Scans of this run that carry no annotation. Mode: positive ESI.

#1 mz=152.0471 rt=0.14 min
(152.0472 100)
(128.0191 30)
(59.0733 28)
(111.9682 23)
(58.0655 19)
(100.0243 16)
(107.9598 13)
(70.9421 12)
(105.0034 11)
(84.9600 7)

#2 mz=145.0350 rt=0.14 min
(84.9597 100)
(122.0191 77)
(102.9701 30)
(120.9807 21)
(121.9661 10)
(97.0075 8)
(56.9652 4)

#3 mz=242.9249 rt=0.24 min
(80.9480 100)
(203.0527 68)
(82.9449 41)
(106.9505 18)
(184.0944 8)
(125.0213 5)
(122.9636 5)
(237.9940 5)
(108.0122 4)

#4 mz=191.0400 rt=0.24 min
(191.0402 100)
(173.0297 19)
(80.9479 9)
(134.0189 5)
(62.9821 5)
(174.0142 2)
(174.0341 1)

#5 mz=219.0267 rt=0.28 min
(162.0502 100)
(82.9450 67)
(159.0504 36)
(177.0611 33)
(80.9481 20)
(90.9767 19)
(144.1019 17)
(162.0145 5)
(160.0341 5)

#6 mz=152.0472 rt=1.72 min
(152.0471 100)
(59.0734 39)
(128.0192 33)
(100.0243 21)
(58.0656 19)
(111.9684 15)
(129.0199 15)
(105.0035 12)
(146.0296 11)
(129.9790 8)

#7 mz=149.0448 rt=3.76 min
(122.0192 100)
(125.9611 67)
(130.9664 43)
(107.9504 41)
(149.0450 34)
(99.0032 31)
(132.0033 20)
(97.0076 18)
(89.9399 17)
(91.0574 13)

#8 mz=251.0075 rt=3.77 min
(241.0235 100)
(223.0133 69)
(227.0349 37)
(224.9931 35)
(243.0029 28)
(232.9285 26)
(231.0099 24)
(203.9386 14)
(226.9546 14)
(84.9595 10)

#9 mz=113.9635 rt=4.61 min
(71.0293 100)
(80.0345 41)
(72.9373 25)
(90.9477 17)
(96.0807 11)
(91.0010 10)
(90.0007 6)
(108.9583 5)
(99.0059 5)
(55.9348 4)

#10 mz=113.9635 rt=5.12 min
(71.0293 100)
(80.0345 35)
(72.9373 28)
(90.9476 16)
(91.0008 10)
(96.0806 8)
(99.0057 8)
(108.9584 7)
(90.0009 6)
(100.0241 5)

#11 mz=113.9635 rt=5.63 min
(71.0293 100)
(80.0345 35)
(72.9373 35)
(90.9476 21)
(91.0008 11)
(99.0059 8)
(90.0006 8)
(108.9581 6)
(96.0806 6)
(100.0056 5)

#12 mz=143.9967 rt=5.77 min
(79.0180 100)
(88.0231 79)
(121.9660 33)
(84.9597 27)
(122.0191 19)
(56.9652 15)
(70.0127 10)
(102.9701 9)
(120.9807 6)
(62.9294 6)

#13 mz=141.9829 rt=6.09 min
(79.0180 100)
(88.0231 84)
(70.0127 10)
(56.9652 10)
(113.9636 7)
(97.0284 5)
(118.9673 4)
(131.9741 4)

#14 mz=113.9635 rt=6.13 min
(71.0293 100)
(80.0345 34)
(72.9373 29)
(90.9476 17)
(91.0008 14)
(90.0006 11)
(99.0060 10)
(100.0057 7)
(96.0808 4)
(113.9635 4)

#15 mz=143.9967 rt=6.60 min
(79.0180 100)
(88.0231 79)
(121.9660 22)
(84.9597 14)
(56.9652 13)
(122.0191 11)
(70.0127 10)
(102.9702 4)
(97.0284 4)

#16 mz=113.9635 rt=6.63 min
(71.0293 100)
(80.0345 37)
(72.9373 11)
(91.0009 9)
(99.0059 9)
(90.0006 8)
(100.0058 7)
(90.9477 5)
(100.0243 5)

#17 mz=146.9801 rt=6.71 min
(123.9643 100)
(124.0148 27)
(64.9276 19)
(105.9537 8)
(142.0255 6)
(84.9600 5)
(146.9804 5)

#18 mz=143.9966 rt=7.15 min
(79.0179 100)
(88.0231 80)
(121.9660 21)
(56.9652 13)
(70.0127 11)
(84.9597 8)
(122.0191 6)
(97.0283 5)

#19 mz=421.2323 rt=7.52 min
(421.2326 100)
(321.1435 31)
(146.9817 30)
(221.0547 13)
(339.2201 10)
(86.0964 9)
(203.0435 5)
(321.2095 4)
(340.2236 3)
(184.0740 1)

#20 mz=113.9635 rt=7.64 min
(71.0293 100)
(80.0345 32)
(99.0058 15)
(90.0007 14)
(91.0007 11)
(100.0057 8)
(72.9374 6)
(100.0244 6)
(69.0450 4)

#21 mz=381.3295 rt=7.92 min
(381.3293 100)
(145.0431 19)
(129.0479 8)
(194.7800 4)
(95.0859 4)
(127.1034 4)
(81.9699 4)
(166.9481 4)

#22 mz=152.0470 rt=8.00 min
(88.0043 100)
(97.0095 92)
(111.0202 26)
(115.9640 22)
(98.0072 19)
(89.0020 19)
(133.9746 18)
(100.0144 17)
(138.9801 10)
(152.0472 9)

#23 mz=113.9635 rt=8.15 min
(71.0293 100)
(80.0345 31)
(99.0059 17)
(90.0007 15)
(91.0007 13)
(100.0058 11)
(100.0242 6)
(72.9374 5)
(59.0608 5)
(69.0449 4)

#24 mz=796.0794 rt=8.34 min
(184.0733 100)
(185.0768 13)
(86.0965 12)
(124.9998 5)

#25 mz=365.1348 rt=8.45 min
(365.1358 100)
(184.0735 46)
(252.0515 10)
(125.0011 8)
(338.6553 7)

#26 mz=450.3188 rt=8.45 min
(450.3181 100)
(360.3253 58)
(184.0733 35)
(358.3056 10)
(86.0966 7)
(90.0085 7)
(65.0072 6)

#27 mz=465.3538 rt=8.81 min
(465.3545 100)
(171.1375 13)
(353.2302 4)
(86.0966 3)
(184.0733 3)
(449.1943 2)

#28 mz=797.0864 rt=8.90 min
(184.0732 100)
(185.0768 20)
(86.0964 14)
(186.0777 8)
(124.9997 5)

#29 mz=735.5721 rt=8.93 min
(184.0732 100)
(185.0767 14)
(86.0964 11)
(124.9997 5)

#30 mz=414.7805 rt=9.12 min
(184.0731 100)
(86.0963 47)
(335.1674 13)
(124.9995 9)
(264.2690 8)
(256.0041 7)

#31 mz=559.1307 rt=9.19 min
(559.1292 100)
(91.0573 24)
(359.0658 10)
(264.1499 8)
(483.8383 8)
(358.0687 8)
(320.0943 7)
(511.2139 7)
(227.0410 6)
(203.0995 6)

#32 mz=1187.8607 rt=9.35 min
(184.0731 100)
(146.9817 62)
(86.0964 42)
(95.0853 4)
(124.9994 4)

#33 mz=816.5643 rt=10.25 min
(184.0732 100)
(86.0965 24)
(146.9818 22)
(185.0768 7)
(124.9996 5)

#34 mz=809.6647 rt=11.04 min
(184.0731 100)
(809.6631 54)
(86.0965 15)
(146.9816 12)

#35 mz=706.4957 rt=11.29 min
(495.2662 100)
(439.2043 60)
(551.3280 33)
(607.3909 33)
(383.1374 27)
(496.2678 20)
(663.4556 9)
(327.0775 8)
(608.3902 7)
(552.3323 6)

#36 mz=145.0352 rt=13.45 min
(122.0192 100)
(84.9598 98)
(121.9661 65)
(102.9702 30)
(120.9808 20)
(62.9294 10)
(97.0076 9)
(103.9554 6)
(118.9673 4)

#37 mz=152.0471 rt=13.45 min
(152.0470 100)
(111.9683 61)
(129.9787 53)
(97.0096 49)
(88.0043 41)
(128.0192 38)
(70.9421 33)
(59.0733 24)
(84.9597 21)
(88.9524 21)

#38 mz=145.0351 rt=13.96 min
(84.9597 100)
(122.0192 86)
(102.9702 33)
(120.9808 21)
(121.9660 18)
(97.0075 7)

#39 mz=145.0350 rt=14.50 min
(84.9597 100)
(122.0191 93)
(102.9702 32)
(120.9808 19)
(121.9660 16)
(97.0075 8)
(56.9652 4)

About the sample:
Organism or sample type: Homo sapiens
Mass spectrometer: Q Exactive
Study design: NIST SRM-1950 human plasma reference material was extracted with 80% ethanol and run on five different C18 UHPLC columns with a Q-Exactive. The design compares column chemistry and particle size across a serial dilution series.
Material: serum (NIST SRM 1950)
Dose: dilution factor 25
Extract: 80% ethanol
Method: Kinetex 1.3 um C18
Study: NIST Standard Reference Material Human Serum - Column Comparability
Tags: GNPS, NIST, Serum, Chromatography
